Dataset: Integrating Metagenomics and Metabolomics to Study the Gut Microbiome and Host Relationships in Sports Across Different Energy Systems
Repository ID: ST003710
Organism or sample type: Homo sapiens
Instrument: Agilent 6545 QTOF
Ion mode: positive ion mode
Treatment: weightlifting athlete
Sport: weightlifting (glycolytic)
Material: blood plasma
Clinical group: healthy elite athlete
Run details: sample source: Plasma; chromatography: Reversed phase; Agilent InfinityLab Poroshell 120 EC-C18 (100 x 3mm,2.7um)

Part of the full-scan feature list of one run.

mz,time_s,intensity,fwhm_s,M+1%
262.254,931,2.9e3,13,-
823.596,931,2.1e3,28,-
740.557,931,1.9e3,21,-
801.488,931,1.5e3,11,-
520.336,931,1.5e3,9,-
393.321,931,1.3e3,11,-
391.343,932,7.5e3,5,-
347.316,932,5.3e3,4,-
540.438,932,2.7e3,9,-
104.107,932,2.2e3,34,-
458.348,932,2.0e3,43,-
151.097,932,1.6e3,10,-
716.521,932,1.5e3,9,-
831.630,932,1.5e3,8,-
866.499,932,1.2e3,7,-
538.424,933,5.5e3,10,-
185.077,933,4.8e3,45,-
814.570,933,2.3e3,10,-
757.674,933,1.6e3,7,-
800.033,933,1.6e3,16,-
842.492,933,1.4e3,5,-
122.054,933,1.4e3,12,-
468.422,934,5.5e3,7,39
798.620,934,4.2e3,8,-
282.223,934,3.9e3,5,-
431.387,934,3.2e3,11,-
163.149,934,2.2e3,16,-
832.638,934,2.1e3,10,-
575.504,934,1.3e3,23,-
813.544,934,1.3e3,5,-
900.498,935,2.0e3,45,-
563.426,935,1.5e3,7,-
502.397,935,1.5e3,9,-
821.023,935,1.4e3,9,-
766.533,936,5.1e3,16,-
405.373,936,3.1e3,8,-
501.394,936,2.4e3,21,-
864.500,936,2.2e3,41,-
758.022,936,2.0e3,25,-
887.514,936,1.5e3,8,-
762.701,936,1.4e3,14,-
82.938,937,1.7e3,5,-
77.039,937,1.6e3,11,-
746.568,938,5.2e3,5,49
223.170,938,2.3e3,4,-
95.086,938,2.0e3,14,-
741.589,938,1.6e3,11,-
815.574,938,1.4e3,7,-
628.374,938,1.3e3,8,-
797.589,939,6.4e3,9,-
59.050,939,2.8e3,20,-
562.421,939,2.0e3,12,-
504.414,939,1.8e3,20,-
441.298,939,1.7e3,13,-
850.467,939,1.6e3,23,-
898.458,939,1.4e3,17,-
87.936,939,1.4e3,6,-
149.046,939,1.3e3,20,-
149.059,939,1.2e3,7,-
184.087,940,5.0e3,12,-
861.500,940,4.5e3,50,-
823.541,940,3.4e3,26,-
451.379,940,2.0e3,5,-
212.238,940,1.9e3,10,-
776.606,940,1.6e3,32,-
932.504,940,1.5e3,27,-
809.496,940,1.4e3,9,-
801.615,940,1.3e3,15,-
503.377,940,1.3e3,10,-
825.657,941,1.4e3,6,-
757.589,942,4.2e3,20,-
537.415,942,3.3e3,24,-
184.111,942,2.3e3,17,-
731.658,942,2.0e3,7,-
739.552,942,1.4e3,7,-
787.530,943,4.3e3,20,62
718.595,943,2.9e3,7,-
816.621,943,2.5e3,14,-
960.421,943,2.0e3,60,-
722.554,943,1.9e3,22,-
758.342,943,1.5e3,16,-
103.956,943,1.3e3,15,-
862.497,944,4.2e3,54,56
864.509,944,2.3e3,7,-
764.524,944,2.0e3,9,-
565.443,944,1.6e3,7,-
865.527,944,1.5e3,8,-
791.622,944,1.4e3,27,-
860.498,945,7.9e3,58,-
577.483,945,2.4e3,13,-
728.564,945,1.9e3,9,-
496.341,945,1.4e3,21,-
403.358,945,1.4e3,13,-
928.480,946,3.4e3,62,-
777.573,946,1.5e3,8,-
736.579,946,1.5e3,5,-
961.422,946,1.3e3,9,-
564.439,947,5.1e3,10,-
563.428,947,2.3e3,7,-
850.666,947,1.9e3,18,-
349.296,947,1.5e3,13,-
631.483,947,1.4e3,20,-
801.044,947,1.3e3,5,139
430.383,948,7.4e3,26,-
451.379,949,7.4e3,4,-
367.358,949,6.4e3,4,-
899.497,949,2.6e3,43,-
405.373,950,6.0e3,4,-
291.232,950,5.3e3,4,-
801.682,950,2.8e3,93,-
700.574,950,2.0e3,15,-
800.037,950,1.4e3,8,-
809.648,951,7.8e3,9,-
379.285,951,6.6e3,5,-
730.595,951,2.6e3,17,-
719.578,952,2.7e3,108,-
62.929,952,2.3e3,140,-
628.510,952,2.0e3,32,-
763.631,952,1.8e3,10,-
149.133,952,1.4e3,11,-
822.597,953,3.7e3,22,-
485.399,953,2.5e3,7,-
768.689,953,2.3e3,5,-
340.368,953,2.2e3,7,-
721.557,953,2.0e3,48,-
177.112,953,1.9e3,55,-
721.591,953,1.8e3,23,-
81.070,953,1.6e3,9,-
862.635,953,1.4e3,11,-
391.357,954,5.2e3,8,37
821.589,954,3.4e3,20,-
848.650,954,3.0e3,108,-
746.650,954,2.6e3,7,-
824.609,954,2.4e3,53,-
866.517,954,1.9e3,11,-
794.727,954,1.3e3,9,-
816.590,955,8.6e3,6,47
354.195,955,8.2e3,5,-
778.538,955,7.6e3,5,-
395.221,955,7.1e3,5,-
539.431,955,5.4e3,9,47
835.662,955,5.4e3,8,-
360.325,955,3.8e3,10,-
356.189,955,3.4e3,4,-
859.601,955,3.0e3,10,-
753.576,955,3.0e3,20,-
535.399,955,2.9e3,4,-
69.070,955,2.7e3,26,-
728.567,955,2.6e3,12,-
822.484,955,2.4e3,7,-
817.626,955,2.3e3,27,-
738.546,955,2.1e3,22,-
577.387,955,2.1e3,7,-
842.604,955,2.1e3,6,-
878.484,955,2.0e3,57,-
840.638,955,1.9e3,69,-
850.614,955,1.7e3,17,-
85.102,955,1.7e3,17,-
825.656,955,1.5e3,12,-
844.526,956,7.5e3,54,54
565.406,956,5.5e3,9,35
814.572,956,4.5e3,9,59
750.544,956,3.9e3,133,-
156.139,956,3.3e3,7,-
850.567,956,2.4e3,12,-
139.112,956,2.1e3,17,-
105.070,956,2.0e3,7,-
832.689,956,2.0e3,9,-
816.648,956,2.0e3,27,-
212.238,956,1.9e3,11,-
550.630,956,1.9e3,49,-
764.606,956,1.6e3,11,-
422.303,956,7.0e3,9,36
385.351,956,3.7e3,9,-
303.306,956,3.5e3,9,-
114.091,956,3.3e3,12,-
111.117,956,3.2e3,15,-
135.117,956,3.0e3,38,-
198.186,956,2.8e3,14,-
226.217,956,2.8e3,10,-
128.107,956,2.7e3,7,-
212.202,956,2.7e3,10,-
268.264,956,2.6e3,13,-
240.233,956,2.5e3,14,-
734.616,956,2.4e3,17,-
184.170,956,2.3e3,11,-
185.118,956,2.1e3,18,-
790.668,956,2.1e3,6,-
803.598,956,2.0e3,8,-
824.616,956,1.9e3,5,80
100.076,956,1.8e3,13,-
962.419,956,1.5e3,29,-
846.634,956,1.5e3,11,-
340.390,956,1.5e3,7,-
203.143,956,1.4e3,5,-
282.280,957,3.6e3,12,-
170.154,957,3.3e3,12,-
142.123,957,2.5e3,11,-
296.296,957,2.1e3,10,-
812.030,957,1.7e3,9,-
